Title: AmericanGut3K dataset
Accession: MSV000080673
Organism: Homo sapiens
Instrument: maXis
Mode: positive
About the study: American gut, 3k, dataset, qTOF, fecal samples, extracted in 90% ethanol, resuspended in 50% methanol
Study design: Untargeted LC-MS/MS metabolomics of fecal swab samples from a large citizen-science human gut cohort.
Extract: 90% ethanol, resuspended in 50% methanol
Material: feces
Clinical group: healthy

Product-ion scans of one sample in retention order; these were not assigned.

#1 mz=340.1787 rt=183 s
89.0625 2.7
166.0863 2.9
178.1211 2.1
257.0842 1.6
297.1391 1.8
299.1738 2.3
314.1483 1.7
338.1719 4.8
338.6685 1.8
340.1776 100.0

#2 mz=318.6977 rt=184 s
80.0564 13.4
89.0599 73.2
102.0665 20.4
111.0722 9.8
124.0806 24.2
133.0855 100.0
155.0999 20.8
177.1102 21.6
178.1150 9.3
199.1271 9.6

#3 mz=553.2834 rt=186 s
111.0033 7.5
149.0606 7.3
193.0344 7.0
217.0898 7.3
241.0321 7.3
317.0092 9.4
344.1567 9.6
398.1614 8.0
550.2322 11.7
553.2888 100.0

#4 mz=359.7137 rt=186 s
89.0605 64.7
133.0842 55.4
144.0777 43.5
166.0901 100.0
177.1105 25.0
188.1035 45.9
210.1169 58.4
277.0946 24.7
337.1678 24.7
351.2003 76.6

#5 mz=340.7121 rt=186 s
80.0547 7.3
87.0428 8.4
89.0598 100.0
102.0685 20.2
111.0733 5.1
124.0804 14.2
133.0858 81.9
155.0998 17.5
164.1035 4.9
177.1121 40.2

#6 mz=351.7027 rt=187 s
89.0598 100.0
90.0622 7.4
107.0729 9.3
133.0855 63.9
144.0792 43.9
166.0897 50.1
177.1116 27.1
188.1032 29.0
210.1180 19.2
329.1790 6.6

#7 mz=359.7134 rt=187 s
89.0599 100.0
133.0849 47.0
144.0779 50.7
166.0898 30.3
177.1090 20.6
188.1028 28.4
210.1161 59.4
251.0835 25.7
337.1706 30.5
351.1957 33.7

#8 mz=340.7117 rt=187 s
80.0552 7.5
89.0603 100.0
102.0670 14.8
124.0799 14.3
133.0852 61.3
146.0927 12.0
155.1000 16.4
164.1047 6.8
177.1114 21.8
221.1378 8.7

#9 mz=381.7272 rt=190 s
89.0596 100.0
133.0855 55.3
144.0773 17.5
166.0896 58.0
177.1116 28.6
188.1033 44.6
210.1192 27.8
233.0683 19.3
359.1814 20.1
373.2174 40.3

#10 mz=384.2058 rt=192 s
89.0602 6.4
133.0829 5.3
166.0908 6.7
188.1019 3.5
260.1318 3.2
265.1668 2.9
351.2043 2.7
381.7093 2.7
382.2001 4.0
384.2042 100.0

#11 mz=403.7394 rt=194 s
89.0606 100.0
133.0854 73.3
144.0763 24.4
166.0895 71.0
177.1134 36.7
188.1036 24.0
210.1151 24.8
221.1410 17.7
232.1288 44.3
395.2271 77.7

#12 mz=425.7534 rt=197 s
89.0602 100.0
133.0850 92.2
166.0897 41.4
177.1121 47.0
188.1035 46.8
210.1167 42.8
221.1373 23.3
232.1283 27.9
406.2478 19.1
417.2402 59.9

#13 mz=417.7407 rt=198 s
89.0612 98.6
133.0855 100.0
144.0777 40.3
166.0889 38.3
177.1108 28.6
188.1034 43.1
189.1086 14.3
265.1672 12.9
294.1559 17.3
415.2539 17.7

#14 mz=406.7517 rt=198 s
80.0554 12.5
89.0601 100.0
102.0675 31.5
124.0805 22.2
133.0851 71.5
155.0984 10.5
177.1127 34.9
199.1296 13.7
221.1411 9.9
265.1652 9.6

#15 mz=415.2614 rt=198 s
89.0597 78.3
103.0363 20.7
133.0859 100.0
146.0935 8.6
155.1003 10.4
166.0895 18.0
177.1112 39.4
199.1258 40.4
221.1409 10.3
283.1714 10.9

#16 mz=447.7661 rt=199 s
89.0597 83.7
133.0853 100.0
166.0898 35.2
177.1122 50.8
188.1047 37.7
210.1162 30.2
221.1384 25.8
232.1297 40.6
254.1441 34.5
439.2511 76.2

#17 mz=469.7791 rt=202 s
89.0598 100.0
133.0857 73.0
166.0897 36.8
177.1119 35.1
188.1019 40.0
210.1182 35.7
254.1389 20.8
458.7903 17.4
461.2675 48.2
461.7670 28.2

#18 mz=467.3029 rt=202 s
89.0603 100.0
133.0852 63.5
166.0919 26.9
177.1114 41.3
210.1165 27.3
221.1380 28.4
254.1404 21.3
450.2749 19.3
459.3033 19.7
461.2656 36.7

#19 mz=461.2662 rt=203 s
89.0604 97.9
133.0858 100.0
144.0789 26.5
155.0992 11.4
166.0914 28.3
177.1112 54.2
188.1028 44.3
210.1161 20.3
221.1364 22.9
232.1293 17.2

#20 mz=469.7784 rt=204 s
89.0609 72.3
133.0858 100.0
144.0782 23.6
166.0897 20.8
177.1111 20.6
210.1146 39.9
221.1366 22.9
232.1310 18.5
461.2676 29.7
467.1566 14.7

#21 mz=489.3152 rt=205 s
89.0596 81.4
133.0845 100.0
166.0891 24.8
177.1111 75.8
188.1037 43.2
210.1169 25.4
221.1387 31.3
472.2862 30.5
480.8008 27.7
483.2813 39.5

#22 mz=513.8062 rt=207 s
89.0605 100.0
133.0853 91.8
166.0892 19.8
177.1109 50.4
188.1029 35.1
210.1152 26.4
232.1294 21.3
254.1411 27.7
505.2926 56.8
505.7987 28.4

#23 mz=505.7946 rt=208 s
89.0603 100.0
90.0626 15.2
133.0857 81.2
155.1003 16.1
166.0880 27.1
177.1123 48.2
188.1014 29.0
199.1256 16.3
210.1169 35.6
221.1373 20.1

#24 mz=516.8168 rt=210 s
80.0558 10.6
87.0426 15.0
89.0599 100.0
133.0853 90.5
146.0935 14.2
155.0985 34.5
177.1119 69.4
199.1273 25.3
221.1379 36.6
243.1511 13.2

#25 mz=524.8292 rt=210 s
89.0601 100.0
133.0858 71.5
166.0896 14.6
177.1122 61.4
188.1011 37.9
199.1259 25.4
210.1193 18.8
221.1382 38.7
243.1516 20.8
523.2778 29.7

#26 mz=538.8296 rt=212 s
80.0552 9.3
89.0602 87.5
124.0791 14.5
133.0856 100.0
155.0993 33.2
177.1122 58.0
199.1270 36.0
221.1385 39.2
243.1512 15.0
265.1639 10.7

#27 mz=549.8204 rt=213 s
89.0595 78.6
133.0856 100.0
144.0770 36.1
166.0934 23.9
177.1121 59.5
178.1166 20.8
188.1028 42.2
210.1182 26.5
221.1371 46.2
243.1485 18.8

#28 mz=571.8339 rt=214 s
89.0611 86.2
133.0851 100.0
144.0767 18.8
166.0897 15.1
177.1120 46.3
188.1026 15.0
210.1126 17.3
221.1368 20.8
232.1293 17.0
254.1430 16.6

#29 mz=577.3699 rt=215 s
89.0586 55.4
133.0854 100.0
166.0901 22.2
193.0578 17.4
221.1411 30.2
243.1523 16.2
568.8486 37.8
571.3356 34.6
571.8354 33.4
577.3677 25.9

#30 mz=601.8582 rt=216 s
89.0605 100.0
133.0849 71.6
177.1123 59.2
188.1003 19.3
221.1333 24.4
232.1295 18.5
590.8709 21.3
593.3438 53.4
593.8449 26.9
601.8613 86.2

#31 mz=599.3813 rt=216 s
89.0600 89.3
133.0856 100.0
144.0773 19.4
177.1117 34.1
221.1414 17.9
232.1244 17.9
590.8698 38.4
591.3713 29.4
593.3427 41.3
593.8470 19.9

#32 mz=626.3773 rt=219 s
89.0601 26.9
133.0849 45.0
177.1126 23.5
221.1378 15.6
232.1310 7.1
623.0311 100.0
623.3419 7.3
623.8714 18.1
624.0334 32.2
624.3749 20.6

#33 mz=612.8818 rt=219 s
87.0459 29.2
89.0600 94.7
102.0688 20.7
133.0855 100.0
175.1015 21.7
177.1126 65.5
199.1281 32.5
221.1383 46.1
243.1516 29.5
611.3290 37.5

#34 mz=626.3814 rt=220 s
89.0603 33.7
133.0857 47.6
155.1020 8.8
177.1118 30.3
199.1266 9.6
221.1369 13.1
243.1525 11.6
265.1654 11.0
623.0322 100.0
624.0354 25.9

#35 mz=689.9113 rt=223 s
89.0610 48.3
133.0855 79.6
221.1379 25.1
679.4347 22.5
679.9169 26.0
681.3969 35.3
681.9000 24.5
687.4310 72.7
687.9307 35.1
689.9108 100.0

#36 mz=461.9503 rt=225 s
80.0558 27.0
87.0466 12.0
89.0607 62.3
102.0676 29.0
124.0844 26.9
133.0862 100.0
155.0984 27.9
177.1129 60.2
199.1252 9.8
221.1374 14.9

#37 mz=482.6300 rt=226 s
80.0546 11.6
89.0595 100.0
102.0686 14.7
133.0849 88.1
146.0947 21.4
166.0912 13.4
177.1131 54.1
188.1037 13.8
221.1416 13.8
243.1440 11.7

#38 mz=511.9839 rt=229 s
89.0599 100.0
102.0666 30.1
133.0855 90.7
146.0930 22.5
155.1004 28.3
166.0909 17.1
177.1138 71.9
188.1052 16.1
199.1255 18.8
221.1385 30.7

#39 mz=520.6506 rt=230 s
80.0562 11.4
87.0451 14.1
89.0595 42.5
102.0688 15.3
124.0797 12.2
133.0852 100.0
155.1008 29.0
177.1132 50.7
199.1239 15.1
221.1376 20.8

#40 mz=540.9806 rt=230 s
89.0597 100.0
133.0843 58.5
144.0755 51.1
166.0930 34.3
177.1118 60.8
188.1039 26.5
210.1181 24.6
221.1298 22.1
254.1414 39.8
535.6389 34.0

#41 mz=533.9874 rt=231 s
80.0547 26.5
89.0606 69.4
102.0673 18.5
124.0800 14.2
131.0724 12.6
133.0851 100.0
155.0970 39.1
177.1115 76.7
199.1238 22.0
221.1358 18.5

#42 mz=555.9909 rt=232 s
89.0606 83.3
124.0804 37.5
133.0849 100.0
144.0751 18.5
146.0949 19.4
177.1085 69.9
188.1035 34.3
221.1362 39.5
548.3357 27.4
548.6565 24.2

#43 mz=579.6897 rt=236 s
80.0545 35.8
89.0601 80.4
102.0675 25.0
124.0780 23.9
133.0853 100.0
146.0930 26.1
155.0988 27.1
177.1116 88.6
199.1249 27.4
221.1365 47.6

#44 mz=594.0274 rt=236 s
89.0595 87.0
133.0849 100.0
146.0948 20.0
155.1019 31.2
177.1108 61.3
221.1344 20.9
243.1525 17.5
299.1751 23.8
343.1598 17.0
591.3255 21.9

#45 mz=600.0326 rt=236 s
89.0615 56.0
133.0844 100.0
166.0895 14.2
168.9410 13.5
177.1115 93.5
188.1011 21.5
199.1264 23.3
221.1337 18.1
232.1323 31.1
592.6921 18.1

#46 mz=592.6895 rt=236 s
89.0598 100.0
124.0810 31.1
133.0853 76.9
155.0999 13.1
177.1115 45.2
188.1030 12.9
199.1278 25.3
221.1380 27.6
310.1866 12.4
343.1606 13.3

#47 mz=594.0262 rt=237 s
80.0552 32.3
87.0450 26.8
89.0598 96.1
133.0854 58.4
146.0954 31.0
155.0999 32.3
168.1067 24.0
177.1120 100.0
199.1270 50.1
221.1394 37.0

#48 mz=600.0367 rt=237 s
80.0561 19.5
89.0608 79.9
133.0847 100.0
144.0757 17.9
177.1104 25.8
199.1237 28.9
221.1380 18.5
222.1457 24.0
232.1296 19.5
592.6931 22.5

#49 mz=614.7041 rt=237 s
89.0597 100.0
102.0670 18.6
133.0876 85.1
144.0770 30.2
166.0918 22.9
177.1121 41.5
210.1167 19.2
221.1398 29.3
612.3824 20.4
612.7045 19.2

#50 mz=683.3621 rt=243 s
192.1041 33.3
194.1163 39.7
220.0976 60.6
266.1005 100.0
267.1055 36.7
291.1665 33.8
303.1678 52.0
329.1893 27.3
389.1758 38.1
391.1857 57.1

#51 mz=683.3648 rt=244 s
192.1031 33.1
194.1184 27.2
266.1003 100.0
293.1845 26.4
303.1715 49.3
319.2048 31.0
389.1732 29.3
391.1870 48.1
681.3553 28.4
683.3585 21.2

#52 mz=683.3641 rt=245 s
192.1021 81.8
194.1188 35.5
266.1033 100.0
293.1893 28.3
303.1655 63.8
319.2002 36.8
329.1882 36.0
389.1699 40.7
391.1876 74.1
683.3602 30.2

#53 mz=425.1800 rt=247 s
89.0595 12.1
117.0970 9.2
135.1171 7.6
163.1111 11.2
233.1756 11.5
241.1527 7.9
305.1345 11.9
346.0659 8.8
365.1505 13.7
425.1771 100.0

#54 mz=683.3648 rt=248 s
192.1017 24.1
194.1160 44.9
220.0937 23.9
266.1002 100.0
303.1689 19.5
389.1673 19.3
391.1852 56.2
392.1906 26.8
681.3384 20.6
683.3594 21.5

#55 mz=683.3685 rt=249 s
192.1026 30.5
204.1019 27.1
220.0943 27.5
266.1018 98.6
293.1852 34.8
303.1689 36.8
389.1692 36.6
391.1829 100.0
681.3569 32.7
683.3618 36.8

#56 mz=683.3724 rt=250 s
192.1018 31.3
194.1098 34.5
220.1010 23.1
266.1022 100.0
291.1758 18.9
303.1578 18.9
319.2035 46.6
389.1683 32.3
391.1849 73.6
681.3394 27.4

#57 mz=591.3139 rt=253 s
299.1374 47.5
333.1819 37.8
343.1691 14.7
348.2033 14.7
406.2128 27.6
464.2153 36.5
466.2330 64.6
468.2387 22.3
589.3035 34.3
591.3121 100.0

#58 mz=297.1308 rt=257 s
121.0697 8.9
155.1057 7.7
224.9706 8.2
235.8849 9.2
237.1071 22.7
250.9684 8.5
292.9221 8.2
293.8897 8.5
295.1563 17.2
297.1328 100.0

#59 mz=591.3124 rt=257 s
177.1117 24.8
299.1378 47.7
333.1841 27.5
346.1887 33.2
464.2157 24.6
465.2240 27.5
466.2307 100.0
467.2324 24.6
589.3011 28.5
591.3203 98.3

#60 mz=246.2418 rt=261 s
97.9958 7.0
124.0877 14.3
170.9467 4.1
187.1204 5.1
216.9792 5.3
243.1125 6.1
246.2396 100.0

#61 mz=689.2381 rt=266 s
133.0839 8.5
179.0366 9.3
193.0495 8.8
196.0829 8.8
303.1102 9.3
316.9926 8.5
317.7015 8.5
368.3631 10.1
626.0605 10.1
689.2385 100.0

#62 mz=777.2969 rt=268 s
215.0402 4.0
299.1379 3.9
371.0950 4.2
386.0954 4.9
387.0968 4.0
503.0848 4.3
757.3089 3.9
772.3708 3.9
773.3423 5.4
777.2897 100.0

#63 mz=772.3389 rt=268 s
89.0596 36.5
193.0475 36.9
281.0964 22.1
385.0935 100.0
429.1146 24.5
473.1447 29.3
498.1541 23.3
755.3250 24.5
768.4185 22.9
772.3356 52.6

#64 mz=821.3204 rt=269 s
89.0624 3.9
173.1316 4.5
193.0486 5.5
215.0291 7.9
237.0732 5.6
385.0918 5.1
386.0915 7.9
817.3550 3.8
818.3624 6.4
821.3227 100.0

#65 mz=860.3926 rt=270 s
133.0890 20.3
177.1070 11.9
193.0490 24.5
237.0773 18.2
385.0923 100.0
386.0941 15.7
429.1227 29.9
430.1118 12.5
473.1453 11.9
860.3951 28.4

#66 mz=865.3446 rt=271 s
193.0496 9.3
237.0780 14.8
369.1577 8.3
385.1045 11.4
386.0907 12.3
574.6202 6.9
677.0368 7.6
848.6755 8.1
861.3952 16.2
865.3535 100.0

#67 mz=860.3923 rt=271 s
158.1060 14.9
160.0478 14.1
193.0533 43.5
317.0112 19.8
385.0907 100.0
390.1377 17.6
429.1100 24.4
473.1341 24.0
844.3572 18.3
860.3893 71.4

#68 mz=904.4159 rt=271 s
193.0487 17.4
235.1349 13.0
359.0725 22.5
385.0946 100.0
429.1180 43.0
430.1222 15.8
474.1419 16.1
476.1849 13.9
643.6198 12.3
904.4107 55.1

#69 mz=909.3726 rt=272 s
89.0580 7.8
237.0795 6.6
327.1310 10.5
385.0932 13.7
415.2053 8.1
551.3000 8.8
888.3930 7.1
906.4192 13.5
907.4460 8.9
909.3685 100.0

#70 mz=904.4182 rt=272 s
133.0826 39.5
134.0900 25.1
177.1202 21.6
385.0951 83.8
386.1027 58.7
429.1202 42.5
473.1419 40.1
560.2036 22.2
887.3813 22.8
904.4231 100.0

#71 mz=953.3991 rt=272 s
193.0471 6.9
325.1738 6.0
595.3099 8.3
717.2642 6.6
775.3237 5.9
932.3824 5.9
949.4310 16.7
950.4342 6.3
951.4093 6.3
953.3968 100.0

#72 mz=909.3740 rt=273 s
177.1081 10.9
194.0509 10.2
223.1445 15.3
297.1899 11.2
312.9432 10.2
330.1094 11.9
383.1295 10.9
496.0277 10.5
691.0349 11.6
909.3794 100.0

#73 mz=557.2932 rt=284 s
90.1189 5.8
93.0316 6.1
117.0888 14.4
131.0696 8.5
175.1327 27.4
239.1570 8.0
284.8364 5.6
444.1510 6.9
523.2610 5.6
557.2930 100.0

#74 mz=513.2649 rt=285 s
173.1246 16.6
203.0994 11.0
248.1708 8.6
250.8039 13.1
335.1924 10.4
357.2477 10.1
378.2016 11.0
433.9796 8.9
465.0180 10.1
513.2681 100.0

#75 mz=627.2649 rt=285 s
245.9415 11.5
333.9623 8.8
387.1824 10.0
623.9755 14.3
624.0301 100.0
624.3046 8.5
625.0432 17.7
625.2397 12.8
625.3869 8.8
627.2722 8.5

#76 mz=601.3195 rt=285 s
89.0582 11.7
177.1124 12.4
201.1202 5.7
216.1352 6.1
289.1554 10.0
315.2606 6.1
411.2411 5.9
599.2727 21.9
599.3502 10.3
601.3174 100.0

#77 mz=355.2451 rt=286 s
97.0606 5.0
177.1377 6.3
195.1399 5.1
197.1236 5.8
203.1149 5.8
285.8556 6.0
290.9988 4.8
336.2457 4.8
353.2134 6.2
355.2445 100.0

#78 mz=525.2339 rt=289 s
132.1029 7.1
145.0978 9.9
169.0182 5.2
203.1398 8.3
323.2050 5.5
345.1654 14.1
405.2010 14.0
465.2132 17.3
523.2232 6.6
525.2311 100.0

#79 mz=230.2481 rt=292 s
189.1100 5.2
206.9473 4.2
213.2424 18.7
230.2455 100.0

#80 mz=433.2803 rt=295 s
121.1156 16.2
133.0676 24.4
137.0456 100.0
373.1379 19.8
391.1467 15.2
412.1269 22.8
415.2602 24.8
430.1211 15.8
431.2659 15.8
433.2803 65.0

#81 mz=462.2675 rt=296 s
119.0842 26.3
147.1155 32.0
163.1460 16.7
187.1509 23.8
277.0075 17.6
325.1959 24.4
391.1461 100.0
409.1544 41.1
410.1722 18.4
414.1627 63.2

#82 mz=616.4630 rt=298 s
243.9365 49.0
245.9372 100.0
274.9311 48.6
287.9455 54.2
331.9494 63.3
393.9699 59.8
475.9904 50.2
477.9921 49.8
540.0044 50.6
616.4691 75.3

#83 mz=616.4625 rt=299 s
117.0896 40.8
245.9401 66.4
248.9128 40.8
289.9388 40.0
351.9674 39.6
393.9720 55.2
476.0007 40.0
477.9862 37.6
540.0064 63.6
616.4561 100.0

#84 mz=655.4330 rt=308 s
98.9842 10.3
147.1155 9.2
325.2517 39.6
326.2531 14.4
353.2474 17.9
371.2582 100.0
372.2613 29.3
389.2681 61.7
390.2730 9.8
655.4319 19.2

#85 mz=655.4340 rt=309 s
98.9844 11.3
325.2507 56.8
326.2596 13.7
335.2385 11.9
353.2477 22.8
371.2578 100.0
372.2598 20.3
389.2703 52.7
390.2722 11.9
655.4283 19.5

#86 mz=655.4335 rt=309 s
199.1487 13.6
325.2496 51.6
326.2580 12.2
353.2513 19.6
371.2560 100.0
372.2644 21.5
389.2701 42.7
390.2696 17.3
653.2773 21.4
655.4255 22.5

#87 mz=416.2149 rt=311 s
119.0855 100.0
120.0885 13.8
135.0794 13.7

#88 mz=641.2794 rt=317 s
129.0680 9.0
199.1458 17.4
259.1695 7.2
519.2612 7.2
521.2343 12.6
579.2740 12.5
580.2886 10.4
581.2596 20.5
639.2982 62.2
641.2770 100.0

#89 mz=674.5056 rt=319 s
89.0598 46.5
137.0339 23.9
169.1244 31.7
291.2145 33.8
315.2008 29.6
357.1428 47.9
358.1483 59.1
405.1609 27.5
569.3153 28.2
674.5114 100.0

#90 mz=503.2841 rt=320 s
105.0676 15.2
133.0851 21.1
145.1021 21.8
158.1068 11.8
247.1699 49.1
318.1745 12.5
367.2078 25.3
378.0862 11.8
427.2405 16.6
503.2803 100.0

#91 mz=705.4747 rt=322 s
159.1119 6.0
215.1757 7.1
219.1759 7.4
261.1833 10.8
339.2749 8.1
341.2200 8.1
357.2794 100.0
358.2812 25.7
415.2827 6.0
423.1810 9.4

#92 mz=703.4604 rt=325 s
225.1656 21.2
285.1858 42.1
319.2404 44.1
355.2655 99.1
356.2627 41.2
357.1476 42.9
371.1603 20.6
373.2697 100.0
374.2793 35.9
645.3243 21.5

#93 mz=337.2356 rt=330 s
99.1172 3.5
131.0509 3.3
163.0719 3.3
185.0218 3.9
193.0826 4.8
193.1289 4.2
206.1089 5.5
335.1474 4.8
335.2179 15.3
337.2317 100.0

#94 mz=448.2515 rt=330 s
131.0872 14.6
132.0083 14.3
276.9999 11.7
401.1704 21.6
402.2408 12.0
419.1360 15.4
419.1777 56.8
426.1465 20.3
437.1936 34.6
448.2482 100.0

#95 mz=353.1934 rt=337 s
79.0595 8.4
85.0253 7.7
107.0860 8.2
144.1110 6.7
173.1239 7.7
184.1280 8.2
293.1785 9.2
335.2842 11.6
351.2083 12.8
353.1908 100.0

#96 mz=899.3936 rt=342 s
223.1567 11.0
277.1964 12.4
278.1961 10.7
337.2135 11.7
397.2371 10.5
599.2880 15.1
659.3246 16.6
839.3614 35.2
897.4145 100.0
899.3941 69.7

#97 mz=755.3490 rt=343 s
87.0458 16.9
133.0873 24.7
155.0880 25.3
515.2595 27.4
635.3099 17.6
695.3103 16.2
695.3575 18.2
753.3199 22.0
753.3719 81.1
755.3399 100.0

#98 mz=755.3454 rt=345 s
455.2392 13.4
515.2631 8.5
635.3031 8.2
636.3119 8.2
693.3560 13.1
695.2733 8.7
695.3302 15.8
696.3336 18.0
753.3685 70.3
755.3533 100.0

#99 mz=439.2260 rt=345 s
95.0865 5.4
107.0867 4.9
121.1055 4.4
177.1616 5.7
317.2138 4.6
319.1882 20.2
377.2341 3.8
379.2074 20.3
437.2369 9.1
439.2309 100.0

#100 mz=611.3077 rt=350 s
89.0594 9.7
145.1021 8.6
431.2515 11.5
491.2620 30.6
549.3000 10.2
551.2797 27.0
608.3132 11.8
608.3670 15.6
609.3163 52.8
611.3051 100.0
